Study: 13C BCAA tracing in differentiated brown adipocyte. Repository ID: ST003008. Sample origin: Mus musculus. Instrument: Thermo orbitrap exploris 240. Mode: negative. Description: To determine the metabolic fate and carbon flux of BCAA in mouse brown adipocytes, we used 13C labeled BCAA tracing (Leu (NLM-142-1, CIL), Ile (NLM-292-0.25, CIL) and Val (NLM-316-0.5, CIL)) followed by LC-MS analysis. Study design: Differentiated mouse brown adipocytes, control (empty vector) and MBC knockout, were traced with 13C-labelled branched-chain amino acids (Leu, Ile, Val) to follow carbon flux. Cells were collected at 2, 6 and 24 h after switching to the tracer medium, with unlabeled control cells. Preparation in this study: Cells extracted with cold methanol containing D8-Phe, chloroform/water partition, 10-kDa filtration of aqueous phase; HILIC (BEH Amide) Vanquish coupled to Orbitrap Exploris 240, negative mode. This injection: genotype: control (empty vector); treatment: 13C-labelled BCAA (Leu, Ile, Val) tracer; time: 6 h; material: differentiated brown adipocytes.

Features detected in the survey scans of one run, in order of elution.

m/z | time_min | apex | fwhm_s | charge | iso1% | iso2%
217.0484 | 5.57 | 4.4e5 | 4 | - | - | -
476.1166 | 5.57 | 3.6e5 | 3 | 1 | 19 | -
346.9896 | 5.57 | 2.6e5 | 6 | - | - | -
244.0674 | 5.57 | 2.6e5 | 5 | - | - | -
368.1240 | 5.57 | 2.5e5 | 3 | - | - | -
531.1657 | 5.57 | 1.9e5 | 4 | 1 | 23 | -
543.0153 | 5.57 | 1.7e5 | 5 | - | - | -
396.0182 | 5.57 | 1.6e5 | 5 | - | - | -
331.0128 | 5.57 | 1.3e5 | 5 | - | - | -
219.0455 | 5.57 | 1.3e5 | 7 | - | - | -
297.9727 | 5.57 | 7.4e4 | 5 | - | - | -
306.0865 | 5.59 | 5.5e5 | 5 | - | - | -
874.0957 | 5.60 | 8.9e5 | 3 | 1 | 53 | 34
79.9573 | 5.60 | 7.5e5 | 4 | - | - | -
125.0068 | 5.60 | 5.0e5 | 4 | - | - | -
122.9758 | 5.60 | 4.3e5 | 4 | - | - | -
137.9867 | 5.60 | 2.7e5 | 3 | - | - | -
278.9814 | 5.60 | 2.6e5 | 5 | - | - | -
146.0459 | 5.60 | 2.3e5 | 3 | - | - | -
193.0354 | 5.60 | 1.6e5 | 15 | - | - | -
886.0857 | 5.60 | 1.4e5 | 3 | - | - | -
492.1198 | 5.60 | 1.4e5 | 6 | - | - | -
250.0214 | 5.60 | 1.2e5 | 3 | - | - | -
822.5800 | 5.60 | 7.5e4 | 3 | - | - | -
521.0332 | 5.62 | 5.5e5 | 5 | - | - | -
646.0488 | 5.62 | 3.0e5 | 5 | - | - | -
125.0045 | 5.62 | 2.7e5 | 5 | - | - | -
286.0603 | 5.62 | 2.1e5 | 4 | - | - | -
293.0492 | 5.62 | 2.0e5 | 13 | - | - | -
374.0362 | 5.62 | 1.4e5 | 3 | - | - | -
194.0459 | 5.62 | 7.7e4 | 4 | - | - | -
117.0194 | 5.63 | 5.1e5 | 3 | - | - | -
75.0362 | 5.63 | 4.6e5 | 3 | - | - | -
364.0916 | 5.63 | 4.3e5 | 7 | - | - | -
411.9835 | 5.63 | 3.0e5 | 5 | - | - | -
202.0727 | 5.63 | 2.5e5 | 14 | - | - | -
396.0058 | 5.63 | 1.7e5 | 5 | - | - | -
191.0198 | 5.63 | 1.3e5 | 14 | - | - | -
179.0505 | 5.63 | 1.1e5 | 7 | - | - | -
163.0248 | 5.63 | 7.6e4 | 15 | - | - | -
385.0854 | 5.64 | 7.0e5 | 3 | - | - | -
196.0611 | 5.64 | 4.1e5 | 4 | 1 | 21 | -
343.0366 | 5.64 | 3.0e5 | 3 | - | - | -
261.0551 | 5.64 | 2.9e5 | 14 | 1 | 17 | 11
116.9286 | 5.64 | 2.1e5 | 22 | - | - | -
409.0659 | 5.64 | 2.0e5 | 3 | - | - | -
427.1262 | 5.64 | 1.5e5 | 7 | - | - | -
74.0247 | 5.64 | 1.5e5 | 8 | - | - | -
219.0340 | 5.64 | 1.1e5 | 12 | - | - | -
377.0994 | 5.64 | 1.0e5 | 8 | - | - | -
145.0143 | 5.64 | 7.7e4 | 11 | - | - | -
296.1353 | 5.66 | 6.3e5 | 4 | - | - | -
442.1329 | 5.66 | 4.3e5 | 3 | - | - | -
338.0561 | 5.66 | 3.9e5 | 5 | 1 | 12 | -
300.1486 | 5.66 | 3.8e5 | 4 | - | - | -
279.0777 | 5.66 | 3.4e5 | 4 | - | - | -
399.0959 | 5.66 | 3.2e5 | 3 | - | - | -
323.0793 | 5.66 | 2.8e5 | 4 | - | - | -
217.0830 | 5.66 | 2.5e5 | 5 | - | - | -
278.0437 | 5.66 | 2.4e5 | 5 | - | - | -
260.0711 | 5.66 | 2.0e5 | 3 | - | - | -
463.0930 | 5.66 | 1.8e5 | 7 | - | - | -
123.0928 | 5.66 | 1.8e5 | 4 | - | - | -
300.0930 | 5.66 | 1.8e5 | 7 | - | - | -
225.0154 | 5.66 | 1.7e5 | 3 | - | - | -
215.0258 | 5.66 | 1.7e5 | 8 | - | - | -
459.1085 | 5.66 | 1.7e5 | 3 | - | - | -
293.0687 | 5.66 | 1.5e5 | 4 | - | - | -
163.0399 | 5.66 | 1.4e5 | 5 | - | - | -
219.0655 | 5.66 | 1.3e5 | 3 | - | - | -
265.0443 | 5.66 | 1.2e5 | 3 | - | - | -
405.1148 | 5.66 | 1.2e5 | 3 | - | - | -
321.1305 | 5.66 | 1.2e5 | 9 | - | - | -
370.0810 | 5.66 | 1.0e5 | 10 | - | - | -
203.0869 | 5.66 | 1.0e5 | 10 | - | - | -
403.0490 | 5.66 | 9.9e4 | 3 | - | - | -
126.0561 | 5.66 | 9.1e4 | 11 | - | - | -
322.0790 | 5.66 | 8.7e4 | 5 | - | - | -
193.0255 | 5.66 | 7.1e4 | 8 | - | - | -
105.0193 | 5.67 | 1.1e6 | 5 | - | - | -
196.0615 | 5.67 | 1.0e6 | 5 | 1 | 9 | -
316.1304 | 5.67 | 5.4e5 | 3 | - | - | -
203.0915 | 5.67 | 5.4e5 | 5 | - | - | -
73.0295 | 5.67 | 5.4e5 | 16 | 1 | 11 | -
315.0935 | 5.67 | 4.9e5 | 5 | 1 | 16 | -
376.1245 | 5.67 | 4.7e5 | 8 | 1 | 20 | -
285.0828 | 5.67 | 2.7e5 | 7 | - | - | -
344.0721 | 5.67 | 2.4e5 | 4 | - | - | -
437.1235 | 5.67 | 1.9e5 | 4 | - | - | -
263.1001 | 5.67 | 1.9e5 | 5 | - | - | -
375.1405 | 5.67 | 1.9e5 | 4 | - | - | -
171.0774 | 5.67 | 1.9e5 | 6 | - | - | -
405.1044 | 5.67 | 1.9e5 | 3 | - | - | -
376.1508 | 5.67 | 1.8e5 | 3 | - | - | -
188.9516 | 5.67 | 1.7e5 | 27 | - | - | -
205.0526 | 5.67 | 1.7e5 | 12 | - | - | -
203.0742 | 5.67 | 1.6e5 | 13 | - | - | -
420.0587 | 5.67 | 1.6e5 | 5 | - | - | -
458.1070 | 5.67 | 1.5e5 | 3 | - | - | -
195.0775 | 5.67 | 1.3e5 | 3 | - | - | -
322.0835 | 5.67 | 1.0e5 | 9 | - | - | -
421.0781 | 5.67 | 9.7e4 | 3 | - | - | -
238.0253 | 5.67 | 9.1e4 | 3 | - | - | -
256.2364 | 5.67 | 8.1e4 | 99 | - | - | -
442.1209 | 5.67 | 7.5e4 | 6 | - | - | -
117.0194 | 5.69 | 1.1e6 | 6 | 1 | 13 | -
149.0455 | 5.69 | 8.0e5 | 5 | - | - | -
119.0261 | 5.69 | 6.5e5 | 7 | - | - | -
193.0717 | 5.69 | 2.9e5 | 5 | - | - | -
383.1421 | 5.69 | 1.1e5 | 4 | - | - | -
284.0519 | 5.69 | 1.0e5 | 7 | - | - | -
210.0383 | 5.69 | 9.9e4 | 4 | - | - | -
483.1732 | 5.70 | 3.0e5 | 4 | - | - | -
275.0540 | 5.70 | 2.7e5 | 11 | - | - | -
242.0600 | 5.70 | 1.0e5 | 17 | - | - | -
303.1100 | 5.70 | 8.9e4 | 6 | - | - | -
277.0510 | 5.70 | 8.8e4 | 10 | - | - | -
243.0489 | 5.70 | 7.3e4 | 12 | - | - | -
87.0087 | 5.72 | 1.1e6 | 10 | - | - | -
469.1246 | 5.72 | 5.9e5 | 4 | 1 | 21 | 13
259.1201 | 5.72 | 2.9e5 | 4 | - | - | -
373.1347 | 5.72 | 2.4e5 | 4 | - | - | -
371.0639 | 5.72 | 2.4e5 | 4 | - | - | -
153.0670 | 5.72 | 1.8e5 | 10 | - | - | -
214.0292 | 5.72 | 1.4e5 | 4 | - | - | -
288.0137 | 5.72 | 8.5e4 | 9 | - | - | -
311.0432 | 5.72 | 8.4e4 | 5 | - | - | -
89.0272 | 5.72 | 8.0e4 | 7 | - | - | -
181.0288 | 5.73 | 4.7e5 | 3 | - | - | -
403.0706 | 5.73 | 1.2e5 | 6 | - | - | -
258.9822 | 5.73 | 1.1e5 | 17 | - | - | -
180.0778 | 5.73 | 1.1e5 | 5 | - | - | -
184.0285 | 5.73 | 1.0e5 | 9 | - | - | -
419.0570 | 5.73 | 8.7e4 | 8 | - | - | -
328.0529 | 5.73 | 7.7e4 | 4 | - | - | -
282.0832 | 5.75 | 1.1e6 | 4 | 1 | 16 | -
72.9931 | 5.75 | 8.1e5 | 6 | - | - | -
85.0295 | 5.75 | 5.3e5 | 8 | - | - | -
102.0196 | 5.75 | 5.0e5 | 5 | 1 | 7 | -
225.0616 | 5.75 | 5.0e5 | 12 | - | - | -
156.9908 | 5.75 | 5.0e5 | 10 | - | - | -
155.0115 | 5.75 | 4.9e5 | 5 | - | - | -
269.0879 | 5.75 | 4.1e5 | 13 | - | - | -
333.1306 | 5.75 | 3.9e5 | 12 | 1 | 20 | -
321.0680 | 5.75 | 3.6e5 | 7 | - | - | -
95.0138 | 5.75 | 3.5e5 | 5 | - | - | -
125.0244 | 5.75 | 3.2e5 | 8 | - | - | -
179.0518 | 5.75 | 3.2e5 | 5 | - | - | -
328.1075 | 5.75 | 3.1e5 | 10 | - | - | -
179.0614 | 5.75 | 3.1e5 | 5 | - | - | -
337.0545 | 5.75 | 3.0e5 | 7 | - | - | -
261.0593 | 5.75 | 2.9e5 | 7 | - | - | -
222.0620 | 5.75 | 2.5e5 | 7 | - | - | -
179.0508 | 5.75 | 2.3e5 | 4 | - | - | -
215.0265 | 5.75 | 2.0e5 | 11 | - | - | -
335.0749 | 5.75 | 1.4e5 | 3 | - | - | -
97.0295 | 5.75 | 1.2e5 | 6 | - | - | -
133.0143 | 5.75 | 1.1e5 | 21 | - | - | -
320.9972 | 5.75 | 1.0e5 | 7 | - | - | -
135.9451 | 5.75 | 1.0e5 | 5 | - | - | -
277.0331 | 5.75 | 9.5e4 | 7 | - | - | -
419.0476 | 5.75 | 9.2e4 | 7 | - | - | -
246.0495 | 5.75 | 9.2e4 | 6 | - | - | -
400.1276 | 5.75 | 9.1e4 | 3 | - | - | -
276.0660 | 5.75 | 7.9e4 | 8 | - | - | -
261.0468 | 5.75 | 7.8e4 | 7 | - | - | -
299.0986 | 5.75 | 7.4e4 | 8 | - | - | -
242.0783 | 5.75 | 7.0e4 | 9 | - | - | -
301.0566 | 5.76 | 1.0e6 | 4 | 1 | 14 | -
546.1725 | 5.76 | 6.3e5 | 9 | - | - | -
321.0805 | 5.76 | 5.1e5 | 7 | - | - | -
245.0779 | 5.76 | 4.7e5 | 10 | 1 | 11 | 12
481.1199 | 5.76 | 4.0e5 | 4 | 1 | 25 | -
217.0367 | 5.76 | 3.9e5 | 12 | - | - | -
271.0672 | 5.76 | 3.1e5 | 7 | 1 | 14 | -
196.0016 | 5.76 | 2.5e5 | 6 | - | - | -
215.0382 | 5.76 | 2.5e5 | 10 | - | - | -
179.0606 | 5.76 | 2.2e5 | 10 | - | - | -
215.0396 | 5.76 | 2.2e5 | 12 | - | - | -
268.0675 | 5.76 | 2.1e5 | 4 | - | - | -
470.1085 | 5.76 | 2.1e5 | 3 | - | - | -
177.0404 | 5.76 | 1.9e5 | 13 | - | - | -
83.0138 | 5.76 | 1.8e5 | 10 | - | - | -
298.1144 | 5.76 | 1.8e5 | 10 | - | - | -
153.0169 | 5.76 | 1.8e5 | 8 | - | - | -
290.0454 | 5.76 | 1.5e5 | 3 | - | - | -
115.0401 | 5.76 | 1.4e5 | 5 | - | - | -
279.0894 | 5.76 | 1.4e5 | 7 | - | - | -
179.0627 | 5.76 | 1.3e5 | 11 | - | - | -
321.0132 | 5.76 | 1.2e5 | 4 | - | - | -
201.0381 | 5.76 | 1.2e5 | 7 | - | - | -
336.0240 | 5.76 | 1.2e5 | 6 | - | - | -
207.0510 | 5.76 | 1.0e5 | 10 | - | - | -
449.1081 | 5.76 | 9.9e4 | 5 | - | - | -
215.0419 | 5.76 | 9.9e4 | 11 | - | - | -
314.9803 | 5.76 | 9.3e4 | 7 | - | - | -
167.0132 | 5.76 | 9.0e4 | 5 | - | - | -
226.1197 | 5.76 | 8.9e4 | 4 | - | - | -
256.9956 | 5.76 | 8.5e4 | 5 | - | - | -
91.0036 | 5.76 | 8.2e4 | 7 | - | - | -
344.1344 | 5.76 | 7.8e4 | 8 | - | - | -
204.0560 | 5.76 | 7.7e4 | 12 | - | - | -
243.0611 | 5.76 | 7.4e4 | 10 | - | - | -
401.0753 | 5.76 | 7.2e4 | 4 | - | - | -
127.0013 | 5.76 | 7.2e4 | 20 | - | - | -
299.0063 | 5.78 | 7.0e5 | 8 | - | - | -
223.0200 | 5.78 | 4.9e5 | 9 | - | - | -
221.0667 | 5.78 | 3.6e5 | 16 | 1 | 12 | -
283.0293 | 5.78 | 2.7e5 | 10 | - | - | -
305.0232 | 5.78 | 2.4e5 | 8 | - | - | -
225.0518 | 5.78 | 2.2e5 | 4 | - | - | -
337.0453 | 5.78 | 2.0e5 | 7 | - | - | -
381.0091 | 5.78 | 2.0e5 | 8 | - | - | -
165.0404 | 5.78 | 1.7e5 | 4 | - | - | -
403.0830 | 5.78 | 1.5e5 | 8 | - | - | -
260.9803 | 5.78 | 1.1e5 | 17 | - | - | -
132.0303 | 5.78 | 1.0e5 | 6 | - | - | -
263.0126 | 5.78 | 8.4e4 | 9 | - | - | -
159.0775 | 5.78 | 7.9e4 | 5 | - | - | -
156.0013 | 5.78 | 7.1e4 | 18 | - | - | -
342.0825 | 5.79 | 3.6e5 | 5 | 1 | 20 | -
116.9725 | 5.79 | 1.1e5 | 8 | - | - | -
288.0618 | 5.80 | 1.1e5 | 8 | - | - | -
256.0677 | 5.82 | 9.0e4 | 4 | - | - | -
354.0480 | 5.82 | 7.8e4 | 4 | - | - | -
513.1551 | 5.82 | 7.7e4 | 3 | - | - | -
146.9660 | 5.83 | 8.7e5 | 7 | - | - | -
333.0917 | 5.83 | 3.1e5 | 4 | 1 | 19 | -
315.0810 | 5.83 | 3.0e5 | 7 | 1 | 8 | -
220.0075 | 5.83 | 1.6e5 | 5 | - | - | -
136.0332 | 5.83 | 1.5e5 | 5 | - | - | -
116.0354 | 5.86 | 3.8e5 | 5 | 1 | 14 | 20
235.9536 | 5.86 | 1.6e5 | 6 | - | - | -
213.0172 | 5.86 | 1.4e5 | 6 | - | - | -
197.0429 | 5.86 | 1.3e5 | 8 | - | - | -
174.9924 | 5.86 | 1.2e5 | 13 | - | - | -
240.0362 | 5.86 | 1.2e5 | 6 | - | - | -
278.0006 | 5.86 | 9.2e4 | 7 | - | - | -
302.0730 | 5.87 | 5.7e5 | 8 | 1 | 9 | -
194.9059 | 5.87 | 1.3e5 | 7 | - | - | -
143.9914 | 5.87 | 1.3e5 | 7 | - | - | -
99.0063 | 5.87 | 1.0e5 | 7 | - | - | -
262.9552 | 5.89 | 8.3e4 | 4 | - | - | -
172.9579 | 5.90 | 1.8e5 | 7 | - | - | -
162.9398 | 5.90 | 1.6e5 | 3 | - | - | -
278.9292 | 5.90 | 1.5e5 | 3 | - | - | -
376.9057 | 5.90 | 8.4e4 | 3 | - | - | -
252.8925 | 5.92 | 2.6e5 | 2 | - | - | -
350.8689 | 5.92 | 2.3e5 | 2 | - | - | -
150.0421 | 5.93 | 1.9e5 | 5 | - | - | -
219.0655 | 5.94 | 9.7e5 | 5 | - | - | -
119.0170 | 5.94 | 4.8e5 | 6 | - | - | -
238.0933 | 5.94 | 3.2e5 | 6 | - | - | -
337.0546 | 5.94 | 2.0e5 | 5 | - | - | -
159.9652 | 5.94 | 1.8e5 | 14 | - | - | -
235.9737 | 5.94 | 1.4e5 | 6 | - | - | -
265.0750 | 5.94 | 1.2e5 | 6 | - | - | -
170.9701 | 5.94 | 1.1e5 | 6 | - | - | -
129.0194 | 5.94 | 1.0e5 | 7 | - | - | -
181.0718 | 5.94 | 9.6e4 | 7 | - | - | -
212.0331 | 5.94 | 8.3e4 | 4 | - | - | -
187.0014 | 5.96 | 4.0e5 | 5 | - | - | -
230.0437 | 5.96 | 2.3e5 | 3 | - | - | -
238.9940 | 5.96 | 2.0e5 | 6 | - | - | -
210.9626 | 5.96 | 2.0e5 | 5 | - | - | -
786.7664 | 5.96 | 1.7e5 | 5 | 1 | 51 | 80
314.9803 | 5.96 | 1.1e5 | 10 | - | - | -
203.0870 | 5.96 | 1.1e5 | 4 | - | - | -
171.0066 | 5.96 | 9.8e4 | 4 | - | - | -
412.9568 | 5.96 | 9.2e4 | 6 | - | - | -
299.0026 | 5.96 | 9.0e4 | 8 | - | - | -
97.9774 | 5.96 | 8.9e4 | 6 | - | - | -
506.8884 | 5.97 | 1.1e6 | 4 | 1 | 13 | 41
686.8113 | 5.97 | 9.6e5 | 4 | 1 | 21 | 55
550.8784 | 5.97 | 9.2e5 | 4 | 1 | 15 | 31
338.9288 | 5.97 | 8.8e5 | 4 | - | - | -
452.9015 | 5.97 | 8.8e5 | 3 | 1 | 10 | 22
392.8796 | 5.97 | 7.3e5 | 7 | 1 | 8 | 27
744.8533 | 5.97 | 7.0e5 | 3 | - | - | -
648.8555 | 5.97 | 6.8e5 | 4 | 1 | 18 | 38
784.7883 | 5.97 | 6.4e5 | 3 | 1 | 32 | 54
588.8343 | 5.97 | 6.1e5 | 5 | 1 | 14 | 52
490.8571 | 5.97 | 5.9e5 | 7 | 1 | 9 | 34
336.9712 | 5.97 | 5.3e5 | 4 | - | - | -
436.9061 | 5.97 | 4.5e5 | 4 | - | - | -
356.9406 | 5.97 | 4.4e5 | 3 | - | - | -
454.9173 | 5.97 | 4.1e5 | 3 | - | - | -
882.7656 | 5.97 | 3.5e5 | 3 | - | - | -
434.9478 | 5.97 | 3.4e5 | 4 | - | - | -
746.8514 | 5.97 | 3.3e5 | 3 | - | - | -
552.8943 | 5.97 | 3.1e5 | 3 | - | - | -
604.8658 | 5.97 | 2.2e5 | 4 | - | - | -
354.9239 | 5.97 | 2.1e5 | 4 | - | - | -
240.9523 | 5.97 | 2.1e5 | 4 | - | - | -
203.0742 | 5.97 | 2.0e5 | 4 | - | - | -
340.9270 | 5.97 | 1.9e5 | 4 | - | - | -
532.9250 | 5.97 | 1.9e5 | 3 | - | - | -
534.8831 | 5.97 | 1.8e5 | 3 | - | - | -
132.9465 | 5.97 | 1.6e5 | 3 | - | - | -
650.8726 | 5.97 | 1.6e5 | 3 | - | - | -
139.9756 | 5.97 | 1.4e5 | 5 | - | - | -
737.7925 | 5.97 | 1.4e5 | 3 | - | - | -
606.8635 | 5.97 | 1.3e5 | 3 | - | - | -
234.0845 | 5.97 | 1.2e5 | 5 | - | - | -
412.9071 | 5.97 | 1.1e5 | 3 | - | - | -
394.8954 | 5.97 | 9.9e4 | 3 | - | - | -
641.0909 | 5.97 | 9.8e4 | 9 | 1 | 25 | -
212.9574 | 5.97 | 9.5e4 | 7 | - | - | -
746.8324 | 5.97 | 9.2e4 | 4 | - | - | -
436.9459 | 5.97 | 7.8e4 | 3 | - | - | -
396.9792 | 5.97 | 7.7e4 | 4 | - | - | -
748.8304 | 5.97 | 7.7e4 | 4 | - | - | -
166.0146 | 5.97 | 7.1e4 | 7 | - | - | -
114.9803 | 5.99 | 2.8e5 | 8 | - | - | -
137.9963 | 5.99 | 1.7e5 | 8 | - | - | -
688.7907 | 5.99 | 1.5e5 | 7 | 1 | 60 | 77
267.0907 | 5.99 | 1.5e5 | 6 | - | - | -
690.8077 | 5.99 | 1.2e5 | 4 | - | - | -
416.0218 | 5.99 | 1.1e5 | 22 | - | - | -
132.0667 | 5.99 | 1.1e5 | 4 | - | - | -
884.7442 | 5.99 | 1.0e5 | 5 | 1 | 50 | -
172.0727 | 5.99 | 1.0e5 | 13 | - | - | -
216.0280 | 5.99 | 9.2e4 | 5 | - | - | -
294.9031 | 6.00 | 7.9e5 | 9 | 1 | 7 | 19
179.0381 | 6.00 | 7.6e5 | 6 | 1 | 8 | -
235.1816 | 6.00 | 4.5e5 | 3 | - | - | -
150.0422 | 6.00 | 4.3e5 | 3 | - | - | -
207.0636 | 6.00 | 4.2e5 | 5 | - | - | -
87.0087 | 6.00 | 3.8e5 | 28 | - | - | -
182.0570 | 6.00 | 2.7e5 | 3 | - | - | -
221.0667 | 6.00 | 1.9e5 | 30 | - | - | -
156.9803 | 6.00 | 1.7e5 | 5 | - | - | -
236.1657 | 6.00 | 1.3e5 | 7 | - | - | -
590.8143 | 6.00 | 1.1e5 | 6 | - | - | -
158.9701 | 6.02 | 3.2e5 | 11 | - | - | -
492.8365 | 6.02 | 1.6e5 | 4 | - | - | -
448.8463 | 6.02 | 1.3e5 | 5 | - | - | -
530.7924 | 6.02 | 8.8e4 | 4 | - | - | -
135.0300 | 6.03 | 2.5e5 | 10 | - | - | -
350.8690 | 6.03 | 2.4e5 | 5 | - | - | -
394.8590 | 6.03 | 1.8e5 | 6 | - | - | -
432.8150 | 6.03 | 1.6e5 | 4 | - | - | -
160.9493 | 6.03 | 1.0e5 | 5 | - | - | -
252.8925 | 6.04 | 3.1e5 | 6 | - | - | -
171.0662 | 6.04 | 3.1e5 | 6 | 1 | 8 | -
236.8612 | 6.04 | 2.2e5 | 6 | - | - | -
334.8384 | 6.04 | 2.2e5 | 5 | - | - | -
296.8825 | 6.04 | 1.0e5 | 6 | - | - | -
292.0611 | 6.06 | 3.3e5 | 8 | 1 | 15 | 9
416.8410 | 6.06 | 8.0e4 | 6 | - | - | -
227.0674 | 6.07 | 3.8e5 | 6 | 1 | 11 | 9
162.9398 | 6.07 | 1.6e5 | 11 | - | - | -
432.8723 | 6.07 | 7.6e4 | 7 | - | - | -
334.8958 | 6.09 | 1.6e5 | 8 | - | - | -
376.9057 | 6.09 | 1.4e5 | 8 | - | - | -
318.8644 | 6.09 | 1.2e5 | 8 | - | - | -
278.9292 | 6.10 | 2.5e5 | 8 | - | - | -
236.9186 | 6.10 | 2.2e5 | 9 | - | - | -
193.0718 | 6.10 | 1.6e5 | 4 | - | - | -
220.8872 | 6.10 | 9.4e4 | 9 | - | - | -
167.0210 | 6.11 | 2.8e5 | 4 | - | - | -
146.9660 | 6.14 | 4.6e5 | 5 | - | - | -
515.1026 | 6.14 | 2.0e5 | 3 | 1 | 19 | 18
318.9218 | 6.14 | 1.2e5 | 11 | - | - | -
360.9317 | 6.16 | 1.4e5 | 10 | 1 | 9 | 15
165.0404 | 6.17 | 4.9e5 | 4 | - | - | -
400.9244 | 6.17 | 8.3e4 | 11 | - | - | -
302.8905 | 6.17 | 7.1e4 | 10 | - | - | -
103.0037 | 6.18 | 2.0e5 | 7 | 1 | 9 | 13
220.9446 | 6.18 | 1.8e5 | 12 | - | - | -
442.9351 | 6.18 | 7.6e4 | 10 | - | - | -
146.9660 | 6.20 | 6.9e5 | 3 | - | - | -
76.0395 | 6.20 | 7.3e4 | 23 | - | - | -
120.0294 | 6.21 | 3.8e5 | 21 | 1 | 10 | -
262.9552 | 6.21 | 2.8e5 | 12 | - | - | -
360.9891 | 6.21 | 1.1e5 | 11 | 1 | 11 | -
278.9865 | 6.21 | 8.2e4 | 13 | - | - | -
172.0251 | 6.23 | 2.2e5 | 3 | - | - | -
344.9577 | 6.23 | 2.0e5 | 9 | 1 | 8 | 9
166.0621 | 6.23 | 8.8e4 | 6 | - | - | -
251.0773 | 6.23 | 8.7e4 | 7 | - | - | -
299.0065 | 6.23 | 8.0e4 | 12 | - | - | -
143.9914 | 6.24 | 2.3e5 | 12 | - | - | -
426.9611 | 6.24 | 1.4e5 | 8 | 1 | 10 | -
384.9504 | 6.24 | 1.2e5 | 8 | - | - | -
466.9538 | 6.24 | 9.7e4 | 8 | - | - | -
305.0233 | 6.25 | 2.5e5 | 8 | 1 | 9 | -
302.9478 | 6.25 | 1.5e5 | 9 | 1 | 9 | -
508.9645 | 6.25 | 8.9e4 | 8 | - | - | -
246.9812 | 6.27 | 3.3e5 | 8 | 1 | 6 | -
328.9845 | 6.27 | 2.3e5 | 7 | 1 | 7 | -
263.0126 | 6.27 | 2.2e5 | 8 | 1 | 8 | -
345.0150 | 6.27 | 2.1e5 | 8 | 1 | 9 | -
387.0258 | 6.27 | 1.6e5 | 7 | 1 | 10 | -
204.9706 | 6.27 | 1.5e5 | 8 | - | - | -
410.9871 | 6.27 | 1.5e5 | 7 | 1 | 11 | -
286.9738 | 6.27 | 1.4e5 | 7 | - | - | -
368.9763 | 6.27 | 1.1e5 | 7 | - | - | -
101.9809 | 6.27 | 9.0e4 | 12 | - | - | -
492.9905 | 6.27 | 8.8e4 | 5 | - | - | -
